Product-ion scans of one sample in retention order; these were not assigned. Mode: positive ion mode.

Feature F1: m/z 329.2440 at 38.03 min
m/z (Th)	intensity
91.053	20
109.100	16
152.953	8
155.157	17
161.138	15
178.013	13
187.145	16
189.166	11
201.173	24
219.033	16
226.114	17
240.904	12
251.048	19
259.777	6
261.128	16
265.250	8
266.255	19
284.064	17
285.111	21
285.282	14
286.280	13
301.210	9
304.133	11
304.306	19
311.318	13
327.161	14
327.249	100
327.295	15
329.243	53

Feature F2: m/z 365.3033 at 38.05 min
m/z (Th)	intensity
96.051	16
105.072	19
133.060	15
137.051	19
151.076	18
158.963	15
171.125	19
179.081	16
182.098	21
192.065	19
196.057	15
203.116	18
219.142	20
248.086	13
254.139	16
280.164	13
284.293	19
285.300	18
292.804	18
305.140	15
324.235	16
333.234	17
337.198	16
340.125	13
347.299	16
347.410	24
349.195	16
349.269	16
350.296	16
358.294	16
359.254	16
363.151	34
363.208	19
363.251	62
363.287	26
365.299	100

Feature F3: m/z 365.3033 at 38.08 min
m/z (Th)	intensity
117.043	25
120.078	25
123.045	25
123.937	34
180.142	19
195.125	32
248.129	32
259.159	21
263.201	20
264.134	24
277.219	22
294.282	32
307.209	25
323.261	22
333.244	35
341.240	40
344.034	24
347.254	21
347.292	22
348.255	28
349.298	22
350.232	22
363.203	20
363.251	87
365.299	100

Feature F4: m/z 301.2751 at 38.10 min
m/z (Th)	intensity
93.069	70
129.110	90
131.083	52
167.073	97
171.091	69
179.137	78
180.988	63
183.189	60
205.166	100
212.105	90
212.235	37
229.129	55
237.235	49
255.204	15
263.236	67
267.083	40
267.233	73
272.249	60
287.135	28
299.170	51
299.232	43

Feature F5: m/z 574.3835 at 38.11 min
m/z (Th)	intensity
83.882	34
135.079	34
146.977	35
173.076	31
178.172	35
198.083	32
243.121	41
258.240	28
279.235	30
283.150	33
290.298	28
306.328	32
307.303	28
335.275	31
355.280	35
369.350	30
376.186	31
387.970	32
403.243	30
413.239	34
426.361	32
432.302	30
474.305	31
494.089	30
513.350	41
515.307	32
541.357	30
554.468	31
555.236	40
562.362	29
567.410	28
570.416	32
571.365	62
571.581	30
572.350	100
574.379	57

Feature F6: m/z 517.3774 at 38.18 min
m/z (Th)	intensity
45.036	13
95.087	19
97.101	18
149.110	17
153.862	18
159.116	13
175.099	18
180.115	14
181.093	13
202.122	17
204.100	16
216.144	31
240.127	15
243.150	15
250.249	13
275.158	13
306.158	15
373.292	13
377.878	17
381.307	15
447.244	17
457.275	14
479.353	53
480.359	20
483.365	17
496.286	15
498.361	23
499.378	16
500.314	22
514.479	16
515.220	15
515.233	14
515.341	46
515.742	18
517.376	100

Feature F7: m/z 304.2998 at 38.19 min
m/z (Th)	intensity
82.923	9
92.060	13
134.106	12
137.009	10
143.892	12
155.862	8
158.972	11
161.065	10
174.095	9
180.145	8
187.093	11
194.171	10
202.960	8
207.128	9
212.123	15
212.238	17
212.265	12
214.237	9
238.146	8
238.269	6
244.183	13
254.941	10
258.129	8
268.265	8
275.045	7
275.154	14
286.304	7
301.093	6
302.174	11
302.206	8
304.304	100

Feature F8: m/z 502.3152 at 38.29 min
m/z (Th)	intensity
109.102	12
128.936	12
133.097	12
137.058	14
149.114	12
159.125	12
160.072	12
176.073	18
193.097	12
209.873	14
223.059	14
291.220	15
292.113	12
304.136	16
305.170	13
311.114	12
327.234	16
355.221	13
359.209	12
362.150	12
388.213	13
389.257	13
415.319	12
425.294	13
431.364	14
432.517	15
436.285	15
438.290	12
485.338	12
486.342	20
488.400	14
498.559	16
499.227	15
499.338	19
500.371	15
502.308	100

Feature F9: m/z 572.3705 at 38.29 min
m/z (Th)	intensity
91.949	21
104.103	27
132.108	23
135.116	22
142.101	18
147.004	39
186.085	21
188.102	31
192.117	21
201.088	18
207.136	27
289.225	19
303.235	17
336.255	20
349.659	20
372.228	23
441.329	19
444.660	21
449.133	21
458.400	18
459.325	20
461.321	23
511.401	17
513.295	65
514.287	20
531.942	17
552.312	17
554.342	24
555.368	18
557.347	21
569.357	29
569.415	20
569.814	21
570.198	17
570.868	21
572.364	100

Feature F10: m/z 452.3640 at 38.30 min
m/z (Th)	intensity
102.137	40
124.937	44
130.031	60
133.101	42
186.061	53
187.036	41
205.141	43
218.139	40
225.125	39
234.143	44
235.151	55
319.226	46
326.217	39
332.160	41
337.135	43
342.159	45
346.198	52
348.169	47
352.371	56
359.133	43
361.231	47
387.222	44
388.229	52
397.352	54
403.255	43
404.242	44
409.348	42
413.267	44
425.331	41
437.203	67
437.365	46
438.226	49
443.290	41
449.276	45
450.299	62
452.362	100

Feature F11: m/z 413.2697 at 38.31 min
m/z (Th)	intensity
133.060	64
133.097	66
141.059	49
150.133	54
159.070	48
159.120	53
174.100	47
177.120	49
189.168	79
212.105	61
219.174	47
233.107	52
239.123	56
242.077	47
243.161	55
246.921	52
251.192	47
256.126	54
257.079	54
266.047	56
269.177	49
271.155	78
273.178	58
276.243	46
286.095	60
331.202	48
344.317	62
346.283	51
363.278	48
372.216	53
394.246	47
396.278	67
397.300	65
410.267	64
410.390	55
411.292	100

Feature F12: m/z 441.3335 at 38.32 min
m/z (Th)	intensity
91.064	43
107.043	49
107.087	37
123.119	36
127.074	40
136.126	38
147.084	33
175.151	46
202.170	49
222.009	38
234.088	33
241.042	43
242.198	36
245.063	42
245.153	46
279.149	48
297.202	47
311.297	47
315.175	43
316.182	67
317.204	33
324.282	39
327.180	38
370.293	46
372.162	35
397.248	38
423.369	37
426.369	45
427.347	34
430.737	34
438.259	37
438.326	49
438.355	38
439.208	40
439.281	61
441.327	100

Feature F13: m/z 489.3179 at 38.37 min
m/z (Th)	intensity
61.079	27
103.021	23
115.053	25
155.004	19
159.113	21
161.140	28
169.084	22
175.078	22
186.094	19
204.097	22
206.105	23
211.157	24
213.786	19
217.142	23
218.098	21
226.096	19
231.132	19
258.180	19
273.031	18
273.201	20
299.194	21
315.168	20
331.261	22
401.290	22
411.173	19
424.959	18
447.289	19
448.295	19
478.250	19
486.318	26
487.276	30
487.325	50
487.378	31
489.319	100

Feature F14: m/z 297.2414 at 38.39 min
m/z (Th)	intensity
142.090	21
151.154	26
157.103	11
158.967	23
183.095	23
207.174	20
211.171	25
223.176	18
225.818	16
238.122	21
240.145	21
246.226	23
252.155	16
254.129	23
257.168	23
263.240	26
264.173	12
266.989	10
269.063	21
269.775	15
275.217	28
278.217	17
293.332	24
295.119	13
295.146	22
295.207	25
295.265	100
297.240	51

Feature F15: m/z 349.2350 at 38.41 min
m/z (Th)	intensity
74.006	7
125.056	6
142.071	8
147.072	5
169.058	5
184.076	5
184.100	8
194.825	5
215.146	5
222.072	6
225.039	7
244.183	10
247.200	6
249.199	5
249.969	6
250.894	5
264.151	8
276.161	9
280.057	5
301.176	6
304.267	6
306.169	6
306.252	7
311.326	6
318.911	7
320.219	7
337.285	9
346.284	7
347.153	9
347.216	8
347.225	6
347.245	14
347.262	10
347.274	15
347.354	6
349.235	100

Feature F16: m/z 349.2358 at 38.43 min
m/z (Th)	intensity
112.028	15
123.131	17
126.022	13
145.068	14
148.113	13
184.080	16
203.175	18
234.972	17
248.120	14
252.875	12
264.262	11
264.306	14
290.099	9
290.166	12
294.058	10
301.213	10
304.242	12
304.267	11
304.279	11
305.254	12
306.186	11
307.255	11
308.256	14
316.285	12
327.310	18
333.295	16
337.807	15
339.231	12
343.256	11
343.872	15
346.275	18
347.021	13
347.215	45
347.271	25
347.337	18
349.237	100

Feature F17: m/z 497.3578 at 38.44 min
m/z (Th)	intensity
107.085	26
159.058	32
174.087	40
189.166	29
197.063	32
202.122	29
217.834	36
218.156	26
226.958	28
233.119	27
236.083	34
266.249	38
271.158	44
284.172	29
324.170	26
335.196	27
359.273	26
381.240	29
391.323	26
413.232	28
415.271	31
431.345	34
433.358	26
453.381	35
457.318	26
457.384	26
458.255	34
465.294	28
470.416	26
480.270	37
480.510	27
494.568	30
494.656	28
495.304	72
495.339	88
497.355	100

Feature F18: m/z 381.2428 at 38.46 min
m/z (Th)	intensity
105.080	37
131.086	28
143.087	15
145.101	28
185.159	39
218.154	22
244.171	29
246.145	30
249.171	27
281.243	22
282.248	22
285.205	26
289.266	33
299.136	31
305.261	27
308.169	31
314.131	25
315.190	16
316.066	20
316.154	27
323.188	33
324.148	19
334.217	22
343.260	31
351.793	13
363.245	22
364.231	24
366.154	23
378.318	36
379.203	25
379.232	30
379.285	41
379.299	28
379.312	27
381.243	100

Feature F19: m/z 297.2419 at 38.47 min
m/z (Th)	intensity
55.919	33
55.929	18
108.081	19
126.072	21
135.121	23
153.125	12
158.194	27
158.963	29
159.115	24
183.865	26
229.280	16
235.127	26
244.817	6
265.257	8
267.191	33
283.231	30
284.182	22
285.010	26
286.042	12
288.168	24
295.180	21
295.211	19
295.262	100
297.240	77

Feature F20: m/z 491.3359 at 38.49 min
m/z (Th)	intensity
64.012	43
156.038	49
167.117	41
175.146	35
200.176	34
205.124	47
228.164	47
236.232	45
257.223	33
270.165	37
273.090	39
293.212	34
310.228	35
318.073	34
325.062	37
349.254	60
383.293	37
385.187	43
394.330	33
403.244	33
403.276	34
425.262	40
428.360	33
444.263	42
448.240	39
458.320	34
461.275	44
463.327	37
470.343	45
473.335	36
475.302	36
488.342	40
488.379	39
488.845	37
489.318	93
491.332	100

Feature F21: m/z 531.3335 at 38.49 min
m/z (Th)	intensity
176.984	34
191.088	29
191.107	39
191.132	31
205.147	33
212.111	41
217.145	37
224.121	33
241.144	30
259.143	30
263.163	31
285.165	35
297.227	31
307.185	34
344.274	38
347.135	38
353.118	33
388.261	31
389.347	29
403.388	40
427.681	40
433.300	31
465.218	30
466.204	32
475.393	32
486.342	32
494.555	30
495.346	30
523.856	31
529.251	33
529.338	76
529.377	44
529.418	30
529.463	30
531.334	100

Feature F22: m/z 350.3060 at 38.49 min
m/z (Th)	intensity
47.009	93
129.065	76
149.017	52
161.070	72
184.073	69
195.116	66
215.948	72
228.837	86
229.192	57
235.210	76
236.125	71
237.018	71
264.264	91
265.277	76
283.234	69
299.229	100
304.261	76
305.209	69
312.245	72
319.269	55
322.318	69
333.211	50
348.194	79
348.223	71

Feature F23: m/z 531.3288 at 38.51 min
m/z (Th)	intensity
152.057	19
171.098	21
176.990	19
177.009	23
179.076	20
189.136	20
191.126	20
195.008	23
202.122	22
205.104	21
218.083	19
219.112	22
229.204	20
230.126	19
232.124	23
241.194	22
246.048	20
270.170	20
380.235	24
386.222	21
436.655	20
447.331	19
487.346	19
493.350	19
521.860	20
524.839	22
528.305	22
528.842	26
529.135	22
529.308	31
529.343	38
529.355	20
529.372	25
529.390	33
529.412	26
531.332	100

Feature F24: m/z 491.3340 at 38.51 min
m/z (Th)	intensity
52.966	30
109.092	36
111.114	29
147.115	31
156.043	35
178.085	34
192.103	36
193.163	43
195.130	28
198.139	34
239.086	32
241.107	32
255.144	36
275.035	28
278.243	36
284.128	31
303.159	29
349.250	28
373.203	33
400.302	33
418.372	28
425.254	28
440.882	34
452.121	29
453.213	34
453.361	65
456.317	36
457.243	31
459.427	33
472.406	33
474.262	33
488.141	34
489.121	30
489.310	94
489.473	38
491.341	100

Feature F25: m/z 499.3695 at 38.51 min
m/z (Th)	intensity
147.113	23
163.039	18
189.155	20
195.136	17
203.127	15
207.142	17
216.138	15
218.153	26
247.194	15
253.185	15
264.144	20
272.111	17
317.272	16
329.201	16
347.229	16
354.423	19
359.227	28
361.061	17
363.138	18
409.183	16
428.350	16
429.442	16
431.043	16
431.334	17
435.733	19
440.348	16
446.406	16
456.291	15
458.286	18
481.347	25
496.303	24
496.351	29
496.846	22
497.317	87
497.363	100
497.823	16

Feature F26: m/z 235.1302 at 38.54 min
m/z (Th)	intensity
47.054	31
97.042	11
132.986	100
140.101	41
162.094	20
181.007	32
190.989	26
193.083	37
198.985	30
201.122	46
202.192	15
210.902	34
214.996	37
220.117	20
221.107	27
222.125	27
232.112	37
233.098	21
233.134	36
235.133	85

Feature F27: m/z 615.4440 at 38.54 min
m/z (Th)	intensity
140.075	24
141.088	24
166.128	29
174.056	34
205.098	25
227.069	35
249.123	27
256.101	24
298.706	27
309.241	27
310.883	28
318.183	28
322.146	33
325.158	41
326.192	25
329.238	78
367.219	28
373.237	25
381.251	30
416.260	31
423.414	24
487.271	28
516.857	27
546.375	27
550.407	24
554.398	24
570.402	26
604.770	30
612.374	31
612.435	34
612.470	24
612.934	31
613.391	100
613.477	80
613.885	49

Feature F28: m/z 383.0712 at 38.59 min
m/z (Th)	intensity
117.058	28
132.105	32
134.099	26
158.965	29
163.143	34
172.013	23
172.123	41
175.146	36
189.166	31
203.180	47
212.146	28
215.174	30
216.173	26
218.151	30
221.189	30
221.855	32
233.183	28
239.944	23
239.969	22
243.149	26
250.141	26
273.208	24
273.240	41
295.115	27
298.960	33
324.330	37
333.192	24
355.187	25
363.248	23
365.312	25
366.206	24
371.016	23
380.223	24
381.080	24
381.245	55
383.072	100

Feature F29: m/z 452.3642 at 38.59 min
m/z (Th)	intensity
116.051	66
124.937	53
140.143	59
162.071	59
165.130	65
175.112	51
186.066	59
189.138	59
190.079	59
202.136	59
206.119	74
246.147	58
252.154	51
264.166	65
278.790	53
333.192	61
343.226	62
368.214	64
381.282	55
383.055	58
385.064	87
386.198	59
387.246	59
409.327	53
412.269	55
413.259	100
419.320	58
436.272	73
436.451	58
437.198	51
449.277	61
449.356	72
450.239	62
450.305	84
450.344	53
450.398	69

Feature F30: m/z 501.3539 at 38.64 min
m/z (Th)	intensity
107.081	15
125.093	13
143.087	12
150.131	9
169.125	11
190.116	12
203.181	13
204.253	11
219.180	11
220.123	10
233.146	9
265.759	9
279.109	13
300.292	9
312.143	10
321.148	10
339.293	11
340.253	12
362.938	9
385.714	10
398.292	11
402.290	11
423.292	11
439.318	9
442.299	9
484.292	9
485.351	12
486.246	12
486.358	10
486.396	10
498.358	11
499.159	10
499.230	20
499.326	34
499.370	36
501.350	100

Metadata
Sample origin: Mus musculus
Instrument: maXis
Material: feces
Title: Autism MIA mouse model 20140808
Repository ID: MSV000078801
